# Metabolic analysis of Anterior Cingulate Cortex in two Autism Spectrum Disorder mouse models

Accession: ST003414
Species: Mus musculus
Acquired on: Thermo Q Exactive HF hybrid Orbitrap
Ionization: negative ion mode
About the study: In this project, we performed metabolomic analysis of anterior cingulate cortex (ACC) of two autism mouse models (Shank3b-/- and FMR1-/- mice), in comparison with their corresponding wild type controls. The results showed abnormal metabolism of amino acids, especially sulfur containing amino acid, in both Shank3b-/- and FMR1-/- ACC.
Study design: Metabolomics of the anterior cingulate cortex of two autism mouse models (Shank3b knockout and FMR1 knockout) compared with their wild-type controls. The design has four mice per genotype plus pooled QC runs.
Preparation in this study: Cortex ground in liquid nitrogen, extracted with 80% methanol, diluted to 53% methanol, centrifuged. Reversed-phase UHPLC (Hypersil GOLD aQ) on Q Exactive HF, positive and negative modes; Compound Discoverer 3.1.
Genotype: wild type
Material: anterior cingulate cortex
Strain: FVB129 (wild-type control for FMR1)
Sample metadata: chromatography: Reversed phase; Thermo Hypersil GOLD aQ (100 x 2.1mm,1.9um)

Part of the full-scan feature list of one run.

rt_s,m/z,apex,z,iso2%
80,379.0653,1.8e5,-,-
80,199.0229,1.8e5,-,-
80,141.0109,1.7e5,-,-
80,404.9992,1.6e5,-,-
80,157.0283,1.5e5,-,-
80,343.9810,1.5e5,-,-
80,430.0024,1.5e5,-,-
80,409.9786,1.2e5,-,-
80,584.9812,1.2e5,-,-
80,425.9843,1.2e5,-,-
81,196.0596,1.0e6,-,-
81,212.0338,5.7e5,-,-
81,220.0834,3.7e5,-,-
81,244.9745,3.5e5,-,-
81,119.0354,2.3e5,-,-
81,243.9768,2.3e5,-,-
81,292.0425,1.9e5,-,-
81,685.9781,1.8e5,-,-
81,670.0046,1.8e5,-,-
81,169.0124,1.7e5,-,-
81,390.0196,1.6e5,-,-
81,236.0659,9.5e4,-,-
82,167.0216,9.3e5,-,-
82,362.0516,7.1e5,-,-
82,223.0830,6.5e5,-,-
82,400.0068,1.8e5,-,-
82,253.0936,1.5e5,-,-
83,222.0990,1.0e6,-,-
83,142.9991,7.5e5,-,-
83,233.0310,7.3e5,-,-
83,130.0515,6.3e5,-,-
83,145.0148,4.6e5,-,-
83,347.0407,4.3e5,-,-
83,178.0186,3.7e5,-,-
83,341.1098,3.6e5,-,-
83,163.0618,3.5e5,-,-
83,185.0436,3.4e5,-,-
83,420.9337,3.4e5,-,-
83,255.0128,3.4e5,-,-
83,111.0092,3.1e5,-,-
83,352.9901,2.8e5,-,-
83,196.9865,2.7e5,-,-
83,103.0405,2.5e5,-,-
83,455.0864,2.4e5,-,-
83,181.0129,2.3e5,-,-
83,263.0587,2.3e5,-,-
83,450.9674,2.2e5,-,-
83,205.0358,2.1e5,-,-
83,270.9873,2.0e5,-,-
83,368.9640,1.7e5,-,-
83,281.0692,1.4e5,-,-
83,696.9345,1.4e5,-,-
83,616.9289,1.3e5,-,-
83,548.9434,1.2e5,-,-
83,469.1016,1.2e5,-,-
83,289.9482,1.1e5,-,-
83,374.9711,1.0e5,-,-
83,390.9447,1.0e5,-,-
83,261.9535,1.0e5,-,-
83,288.9506,9.5e4,-,-
84,352.9458,8.5e5,-,-
84,214.0493,7.3e5,1,-
84,500.9785,7.3e5,1,19
84,306.9822,4.8e5,-,-
84,598.9562,4.4e5,-,-
84,322.9562,4.3e5,-,-
84,387.0271,3.9e5,-,-
84,614.9301,3.5e5,-,-
84,209.0049,3.0e5,-,-
84,291.0081,2.9e5,-,-
84,502.9365,2.3e5,-,-
84,212.0548,2.2e5,-,-
84,228.0859,2.2e5,-,-
84,548.9009,1.6e5,-,-
84,579.9617,1.6e5,1,-
84,584.9399,1.5e5,-,-
84,680.9599,1.4e5,-,-
84,518.9103,1.3e5,-,-
84,476.0330,1.3e5,-,-
84,436.9079,1.1e5,-,-
84,379.0467,1.1e5,-,-
84,470.9888,1.1e5,-,-
84,712.9080,1.1e5,-,-
84,255.1334,1.0e5,-,-
84,556.9444,1.0e5,-,-
84,330.8804,1.0e5,-,-
84,296.0527,9.7e4,-,-
84,516.9522,7.9e5,1,22
84,254.9684,6.0e5,-,-
84,532.9262,5.0e5,1,30
84,450.9232,4.7e5,1,38
84,404.9595,4.5e5,-,-
84,398.9829,4.4e5,-,-
84,485.0047,3.9e5,-,-
84,376.9642,3.6e5,-,-
84,224.9789,3.4e5,-,-
84,474.9418,3.2e5,-,-
84,227.1019,2.7e5,-,-
84,582.9819,2.6e5,-,-
84,388.9853,2.5e5,-,-
84,610.9121,2.2e5,-,-
84,630.9040,2.2e5,-,-
84,594.9380,2.1e5,-,-
84,338.9302,2.0e5,-,-
84,486.9625,1.9e5,-,-
84,638.8914,1.4e5,-,-
84,654.8657,1.4e5,-,-
84,515.8907,1.4e5,-,-
84,600.9138,1.2e5,-,-
84,600.9550,1.2e5,-,-
84,568.9664,1.1e5,-,-
84,394.0295,1.1e5,-,-
84,373.0112,1.1e5,-,-
84,144.9738,1.1e5,-,-
84,709.8874,1.0e5,-,-
84,567.0077,9.9e4,-,-
84,362.9490,9.2e4,-,-
84,572.8612,9.2e4,-,-
85,497.9582,9.2e5,1,12
85,414.9570,8.5e5,-,-
85,399.9807,6.8e5,-,-
85,512.9341,6.8e5,-,-
85,496.9603,5.3e5,-,-
85,529.9061,5.0e5,1,25
85,392.9384,3.8e5,-,-
85,528.9082,3.4e5,-,-
85,294.9610,3.2e5,-,-
85,499.9166,3.2e5,1,20
85,595.9360,3.2e5,1,22
85,481.9842,2.8e5,1,-
85,611.9102,2.7e5,1,-
85,490.9159,2.4e5,-,-
85,483.9426,2.4e5,1,-
85,278.9872,2.2e5,-,-
85,458.9678,1.9e5,-,-
85,400.9412,1.8e5,-,-
85,354.9437,1.7e5,-,-
85,310.9350,1.7e5,-,-
85,400.9778,1.7e5,-,-
85,408.9127,1.6e5,-,-
85,480.9864,1.6e5,-,-
85,693.9136,1.4e5,-,-
85,556.8873,1.4e5,-,-
85,385.9647,1.3e5,-,-
85,156.9990,1.3e5,-,-
85,482.9446,1.3e5,-,-
85,336.9470,1.2e5,-,-
85,578.9639,1.1e5,-,-
85,376.9068,1.1e5,-,-
85,572.9191,1.0e5,-,-
85,112.9862,1.0e5,-,-
85,240.9528,9.8e4,-,-
85,540.9137,9.7e4,-,-
85,360.9330,9.5e4,-,-
86,430.9309,5.1e5,-,-
86,334.9485,4.3e5,-,-
86,416.9527,3.9e5,1,20
86,318.9738,3.9e5,1,-
86,401.9389,2.6e5,-,-
86,319.9355,2.3e5,-,-
86,157.0258,1.9e5,-,-
86,498.9191,1.7e5,-,-
86,360.9904,1.6e5,-,-
86,243.0757,1.6e5,-,-
86,181.0096,1.3e5,-,-
86,467.8953,1.3e5,-,-
86,394.9361,9.9e4,-,-
87,417.9131,2.3e5,-,-
87,214.9062,1.5e5,-,-
87,278.9295,1.2e5,-,-
87,549.9010,1.0e5,-,-
87,416.9153,9.5e4,-,-
88,145.0987,7.3e5,-,-
88,140.9879,3.7e5,-,-
88,318.9381,1.8e5,-,-
88,198.9321,9.4e4,-,-
88,234.9140,1.4e5,-,-
88,335.9494,1.4e5,-,-
88,135.0456,1.2e5,-,-
88,156.9841,9.5e4,-,-
88,550.9014,9.2e4,-,-
89,302.9640,1.7e5,-,-
89,592.9152,1.1e5,1,-
90,100.9340,5.7e5,-,-
90,117.9195,1.9e5,-,-
90,131.9448,1.3e5,-,-
90,365.9962,1.2e5,-,-
90,116.9214,8.2e5,1,-
90,113.9266,3.0e5,-,-
90,419.0648,1.9e5,-,-
90,451.0912,1.7e5,-,-
90,483.1174,1.1e5,-,-
91,132.9239,6.1e5,-,-
91,591.9173,1.2e5,-,-
91,608.8894,1.1e5,-,-
91,125.0249,9.4e4,-,-
91,353.9446,9.4e4,-,-
92,607.8912,1.1e5,-,-
93,510.9117,1.1e5,-,-
93,322.0585,9.5e4,-,-
94,116.9071,1.3e5,-,-
94,235.0453,1.1e5,-,-
94,213.9089,1.9e5,-,-
94,509.9140,1.1e5,-,-
94,235.9051,1.8e5,-,-
94,234.9077,1.1e5,-,-
94,270.0037,1.1e5,-,-
95,508.9159,1.0e5,-,-
96,220.9607,6.1e5,1,-
96,234.9879,1.4e5,-,-
96,116.9332,1.0e5,-,-
97,235.0382,1.2e5,-,-
99,116.9524,2.1e5,-,-
99,297.2444,1.2e5,-,-
100,230.0473,1.3e5,-,-
100,281.2492,1.0e6,-,-
100,236.0426,2.4e5,-,-
100,235.0446,1.3e5,-,-
101,116.9072,1.9e5,-,-
101,311.2963,1.2e5,-,-
102,235.9862,1.8e5,-,-
102,116.9330,1.4e5,-,-
102,235.9054,2.1e5,-,-
102,234.9081,1.3e5,-,-
103,173.1049,4.5e5,-,-
103,235.9599,1.9e5,-,-
103,234.9622,1.1e5,-,-
103,346.0566,3.0e5,-,-
103,253.2180,1.5e5,-,-
104,325.0043,3.6e5,-,-
104,235.9878,2.1e5,-,-
104,234.9879,1.5e5,-,-
104,269.2126,1.2e5,-,-
104,235.9922,9.6e4,-,-
104,236.0389,2.8e5,-,-
104,235.0412,1.7e5,-,-
104,324.0066,1.6e5,-,-
105,204.9428,2.1e5,-,-
106,116.9345,9.7e4,-,-
106,222.1352,2.8e5,-,-
106,143.9255,1.4e5,-,-
107,235.9119,2.3e5,-,-
107,116.9068,2.3e5,-,-
107,234.9135,1.5e5,-,-
108,116.9335,1.2e5,-,-
108,116.9250,1.2e5,-,-
109,235.9063,2.2e5,-,-
110,116.9056,2.3e5,-,-
112,242.0789,5.4e5,1,-
112,135.0030,2.1e5,-,-
112,236.0359,1.8e5,-,-
113,118.9273,4.5e5,-,-
113,135.0253,1.1e5,-,-
113,235.0383,1.4e5,-,-
114,116.9228,3.7e5,-,-
114,235.9058,2.2e5,-,-
114,280.2370,2.0e5,-,-
114,234.9082,1.1e5,-,-
114,236.0423,2.4e5,-,-
114,119.0506,2.2e5,-,-
115,236.0377,2.5e5,-,-
115,163.0405,1.0e5,-,-
116,357.0270,3.4e5,-,-
116,235.0429,1.6e5,-,-
116,239.9133,2.4e5,-,-
117,181.0705,3.3e5,-,-
117,237.9169,3.1e5,-,-
117,310.9940,2.5e5,-,-
117,118.9331,1.5e5,-,-
117,428.9305,1.7e5,-,-
117,356.0293,1.7e5,-,-
117,217.0347,1.2e5,-,-
117,223.9490,9.7e4,-,-
118,252.9678,6.5e5,-,-
118,136.0288,3.1e5,-,-
118,327.9868,6.1e5,-,-
118,427.9327,1.6e5,-,-
118,207.9804,1.3e5,-,-
118,234.9580,6.1e5,-,-
118,250.9520,5.6e5,1,-
118,326.9892,3.4e5,-,-
118,311.9916,3.0e5,-,-
118,116.9061,2.4e5,-,-
118,206.9825,1.5e5,-,-
118,328.9833,1.4e5,-,-
118,252.9738,1.2e5,-,-
118,333.9737,1.0e5,-,-
118,224.9470,9.7e4,-,-
118,254.9657,9.3e4,-,-
119,152.0300,3.8e5,-,-
119,487.9541,1.0e5,-,-
119,152.0239,9.8e4,-,-
119,108.0207,3.0e5,-,-
119,235.9599,2.2e5,-,-
119,312.9884,9.4e4,-,-
120,116.9320,1.9e5,-,-
120,235.0382,1.6e5,-,-
121,116.9527,1.8e5,-,-
121,193.9636,1.1e5,-,-
121,135.0606,2.8e5,-,-
121,413.9319,1.9e5,-,-
121,235.0433,1.7e5,-,-
121,173.0824,1.1e5,-,-
121,135.0379,1.2e5,-,-
121,151.0609,9.7e4,-,-
122,285.2715,1.8e5,-,-
122,162.9345,1.0e5,-,-
122,117.0561,1.4e5,-,-
123,234.9081,1.4e5,-,-
123,135.0582,1.4e5,-,-
123,236.0366,2.1e5,-,-
124,235.9121,2.0e5,-,-
124,116.9335,1.5e5,-,-
125,116.9518,2.3e5,-,-
126,397.9206,9.6e4,-,-
126,303.0842,1.3e5,-,-
126,360.9986,9.7e4,-,-
127,234.9148,1.2e5,-,-
127,240.9689,2.6e5,-,-
127,357.9048,1.3e5,-,-
127,191.9843,7.9e5,-,-
127,371.9205,6.4e5,-,-
127,237.9781,1.9e5,-,-
127,116.9344,1.0e5,-,-
128,359.0038,1.2e5,-,-
128,116.9067,2.2e5,-,-
128,203.9464,1.3e5,-,-
129,175.9631,1.3e5,-,-
129,342.9882,1.0e5,-,-
130,116.9518,2.3e5,-,-
130,235.0429,1.7e5,-,-
130,211.9291,1.4e5,-,-
130,235.9054,2.1e5,-,-
131,255.2278,1.9e5,-,-
131,110.0252,9.8e4,-,-
131,235.0443,1.4e5,-,-
131,360.0014,1.3e5,-,-
132,237.9731,2.2e5,-,-
132,354.9123,1.1e5,-,-
132,414.9306,9.9e4,-,-
133,222.9560,2.4e5,-,-
133,486.8650,9.4e4,-,-
133,411.9366,4.4e5,-,-
133,356.9077,3.2e5,-,-
133,236.0411,2.8e5,-,-
133,116.9525,2.1e5,-,-
134,121.0299,7.5e5,-,-
134,368.9279,5.7e5,-,-
134,101.0611,5.2e5,-,-
134,355.9101,3.3e5,-,-
134,190.9864,1.7e5,-,-
135,487.8628,9.7e4,-,-
135,238.9693,8.8e5,-,-
135,412.9341,3.4e5,-,-
136,234.9621,1.2e5,-,-
136,236.0367,2.3e5,-,-
136,373.9182,1.1e5,-,-
137,116.9510,2.2e5,-,-
138,235.9079,2.7e5,-,-
138,234.9096,1.7e5,-,-
138,212.0909,1.6e5,-,-
138,114.9345,7.2e5,-,-
138,247.0265,3.2e5,-,-
138,293.0321,2.5e5,-,-
138,308.0448,2.1e5,-,-
138,246.0287,1.9e5,-,-
138,440.9995,1.2e5,-,-
138,378.1212,1.0e5,-,-
139,306.0500,6.5e5,-,-
139,236.0427,2.3e5,-,-
139,441.9973,1.2e5,-,-
139,483.0105,9.8e4,-,-
140,176.9506,3.0e5,-,-
140,235.9108,2.4e5,-,-
140,234.9135,1.5e5,-,-
140,162.9314,4.6e5,-,-
140,116.9067,2.2e5,-,-
140,130.1151,1.6e5,-,-
140,130.0617,1.5e5,-,-
141,118.9246,6.3e5,-,-
141,240.9091,1.9e5,-,-
141,372.9194,1.6e5,-,-
142,116.9517,2.2e5,-,-
142,130.0597,1.1e5,-,-
143,229.0392,1.4e5,-,-
143,410.9387,2.6e5,-,-
143,236.0364,2.2e5,-,-
143,116.9052,2.0e5,-,-
143,236.0436,1.7e5,-,-
143,235.9628,1.1e5,-,-
144,235.9120,2.1e5,-,-
144,116.9073,1.5e5,-,-
144,176.9611,1.1e5,-,-
145,235.0400,1.7e5,-,-
145,449.8992,1.3e5,-,-
145,447.9035,2.7e5,-,-
146,255.2276,1.9e5,-,-
146,234.9901,1.4e5,-,-
146,116.9056,2.0e5,-,-
146,116.9312,1.5e5,-,-
